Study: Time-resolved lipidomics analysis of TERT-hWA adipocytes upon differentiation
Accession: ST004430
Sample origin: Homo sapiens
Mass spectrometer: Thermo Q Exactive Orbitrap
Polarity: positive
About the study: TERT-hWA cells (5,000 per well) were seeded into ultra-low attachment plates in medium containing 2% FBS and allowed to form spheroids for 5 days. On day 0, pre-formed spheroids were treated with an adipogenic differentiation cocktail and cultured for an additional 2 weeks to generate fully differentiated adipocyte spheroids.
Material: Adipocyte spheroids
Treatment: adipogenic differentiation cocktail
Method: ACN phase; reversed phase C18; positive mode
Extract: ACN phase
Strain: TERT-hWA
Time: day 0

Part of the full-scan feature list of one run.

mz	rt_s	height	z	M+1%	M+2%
766.7796	1978	2.0e4	-	-	-
822.8005	1978	1.9e4	-	-	-
918.7389	1978	1.8e4	-	-	-
764.8350	1978	1.8e4	-	-	-
466.8797	1978	1.5e4	-	-	-
720.7774	1978	1.5e4	-	-	-
832.8228	1978	1.3e4	-	-	-
578.8041	1981	6.3e4	-	-	-
482.8653	1981	4.3e4	-	-	-
646.7919	1981	4.3e4	-	-	-
494.8310	1981	4.1e4	-	-	-
628.8605	1981	3.2e4	-	-	-
562.8188	1981	3.0e4	-	-	-
782.7656	1981	2.9e4	-	-	-
618.8396	1981	2.9e4	-	-	-
516.8151	1981	2.6e4	-	-	-
576.8460	1981	1.8e4	-	-	-
692.7819	1981	1.7e4	-	-	-
371.8857	1981	1.6e4	-	-	-
526.7897	1981	1.4e4	-	-	-
838.7797	1981	1.4e4	-	-	-
450.8237	1981	1.4e4	-	-	-
370.8784	1981	1.3e4	-	-	-
410.9171	1981	1.3e4	-	-	-
314.8474	1981	1.3e4	-	-	-
704.7510	1981	1.2e4	-	-	-
336.2026	1981	1.1e4	-	-	-
453.8623	1981	9.4e3	-	-	-
510.8163	1984	7.7e4	-	-	-
414.8779	1984	5.0e4	-	-	-
312.8520	1984	2.3e4	-	-	-
390.8142	1984	1.8e4	-	-	-
770.7939	1984	1.6e4	-	-	-
302.8919	1984	1.6e4	-	-	-
458.8021	1984	1.6e4	-	-	-
650.7907	1984	1.4e4	-	-	-
369.8874	1984	1.2e4	-	-	-
376.8355	1984	1.2e4	-	-	-
760.7687	1984	1.2e4	-	-	-
346.8896	1987	5.7e4	1	17	-
652.7492	1987	1.9e4	-	-	-
720.7362	1987	1.5e4	-	-	-
454.7837	1987	1.3e4	-	-	-
636.7636	1987	1.2e4	-	-	-
522.7719	1987	1.0e4	-	-	-
472.8365	1987	9.9e3	-	-	-
262.9162	1987	8.8e3	-	-	-
278.9016	1989	6.3e4	-	-	-
584.7613	1989	2.2e4	-	-	-
488.8204	1989	1.8e4	-	-	-
776.7501	1989	1.2e4	-	-	-
254.1394	1989	1.1e4	-	-	-
445.8303	1989	9.7e3	-	-	-
386.7961	1992	1.6e4	-	-	-
476.8483	1992	1.4e4	-	-	-
538.8789	1992	1.2e4	-	-	-
377.8418	1992	1.1e4	-	-	-
574.7325	1992	1.0e4	-	-	-
442.7785	1992	9.9e3	-	-	-
338.2544	1992	9.6e3	-	-	-
658.7059	1992	8.9e3	-	-	-
356.1928	1992	8.6e3	-	-	-
352.8459	1995	4.2e4	-	-	-
330.8636	1995	3.1e4	-	-	-
470.8917	1995	1.4e4	-	-	-
351.8549	1995	1.1e4	-	-	-
408.8599	1995	1.1e4	-	-	-
251.9407	1995	1.1e4	-	-	-
309.8546	1995	9.8e3	-	-	-
354.8431	1995	8.6e3	-	-	-
388.7917	1995	7.7e3	-	-	-
270.9717	1998	2.9e4	-	-	-
420.8341	1998	2.8e4	-	-	-
544.8347	1998	1.2e4	-	-	-
398.8130	1998	1.0e4	-	-	-
428.7973	1998	9.8e3	-	-	-
702.7450	1998	9.4e3	-	-	-
348.8868	1998	8.6e3	-	-	-
285.8911	2000	1.2e4	-	-	-
612.8235	2000	1.2e4	-	-	-
280.8989	2000	1.1e4	-	-	-
508.7397	2000	7.9e3	-	-	-
402.9035	2003	1.8e4	-	-	-
482.8046	2003	1.1e4	-	-	-
362.2547	2003	8.0e3	-	-	-
704.6489	2006	1.1e4	-	-	-
404.8081	2006	1.1e4	-	-	-
420.9012	2006	9.4e3	-	-	-
618.7781	2006	9.0e3	-	-	-
380.2653	2006	8.8e3	-	-	-
334.9157	2009	1.5e4	-	-	-
258.9302	2011	1.3e4	-	-	-
578.6906	2011	1.1e4	-	-	-
660.6843	2011	1.1e4	-	-	-
504.7465	2011	1.1e4	-	-	-
498.7833	2014	1.5e4	-	-	-
472.7954	2014	1.4e4	-	-	-
636.7035	2014	1.1e4	-	-	-
282.1919	2014	9.9e3	-	-	-
386.2545	2014	8.4e3	-	-	-
438.3803	2014	7.8e3	-	-	-
453.8011	2017	8.9e3	-	-	-
374.2183	2017	8.5e3	-	-	-
266.2333	2017	7.5e3	-	-	-
638.7023	2020	1.3e4	-	-	-
370.8189	2020	1.1e4	-	-	-
338.2183	2020	8.7e3	-	-	-
622.7390	2022	1.4e4	-	-	-
279.0329	2022	1.3e4	-	-	-
402.2496	2022	1.1e4	-	-	-
624.7331	2022	9.7e3	-	-	-
726.6312	2025	1.2e4	-	-	-
568.7142	2025	1.1e4	-	-	-
372.2390	2025	8.6e3	-	-	-
446.7660	2028	1.3e4	-	-	-
378.2134	2028	1.3e4	-	-	-
556.7083	2028	1.1e4	-	-	-
652.6872	2028	8.2e3	-	-	-
550.7881	2030	1.1e4	-	-	-
364.8623	2030	9.8e3	-	-	-
296.8748	2030	9.5e3	-	-	-
526.7669	2030	9.2e3	-	-	-
355.2894	2030	8.9e3	-	-	-
296.1864	2030	8.3e3	-	-	-
315.9087	2033	1.2e4	-	-	-
260.0019	2033	1.1e4	-	-	-
409.8492	2033	1.0e4	-	-	-
379.9377	2036	1.7e4	-	-	-
566.7710	2036	1.6e4	-	-	-
439.8299	2036	1.4e4	-	-	-
433.8204	2036	1.2e4	-	-	-
325.8971	2036	1.0e4	-	-	-
341.8619	2036	1.0e4	-	-	-
282.2077	2036	9.2e3	-	-	-
360.9063	2039	1.1e4	-	-	-
278.1970	2039	7.9e3	-	-	-
416.9076	2041	1.3e4	-	-	-
376.8214	2041	1.1e4	-	-	-
342.2283	2041	1.0e4	-	-	-
354.9369	2041	1.0e4	-	-	-
324.2021	2041	9.6e3	-	-	-
446.2763	2041	9.0e3	-	-	-
356.8495	2044	1.2e4	-	-	-
329.8889	2044	1.1e4	-	-	-
358.2233	2044	1.0e4	-	-	-
385.8127	2044	1.0e4	-	-	-
634.7576	2047	1.3e4	-	-	-
514.7555	2047	1.0e4	-	-	-
388.2345	2047	1.0e4	-	-	-
646.7301	2050	1.2e4	-	-	-
283.8673	2050	1.0e4	-	-	-
330.1708	2050	1.0e4	-	-	-
271.1541	2050	9.1e3	-	-	-
256.0876	2052	8.9e3	-	-	-
337.8907	2052	8.5e3	-	-	-
307.2473	2055	1.0e4	-	-	-
356.2438	2055	9.2e3	-	-	-
610.1854	2055	9.2e3	-	-	-
388.3430	2058	1.0e4	-	-	-
416.8651	2058	9.5e3	-	-	-
302.2695	2058	9.2e3	-	-	-
338.2332	2061	9.6e3	-	-	-
372.2386	2063	8.3e3	-	-	-
296.8747	2066	9.4e3	-	-	-
428.7783	2069	9.8e3	-	-	-
544.8292	2069	9.4e3	-	-	-
287.8614	2071	1.2e4	-	-	-
379.2528	2071	9.0e3	-	-	-
696.7878	2074	1.1e4	-	-	-
409.8492	2074	8.1e3	-	-	-
574.7314	2080	1.0e4	-	-	-
329.3251	2080	1.0e4	-	-	-
453.8010	2080	1.0e4	-	-	-
570.7709	2082	9.8e3	-	-	-
516.6990	2082	8.9e3	-	-	-
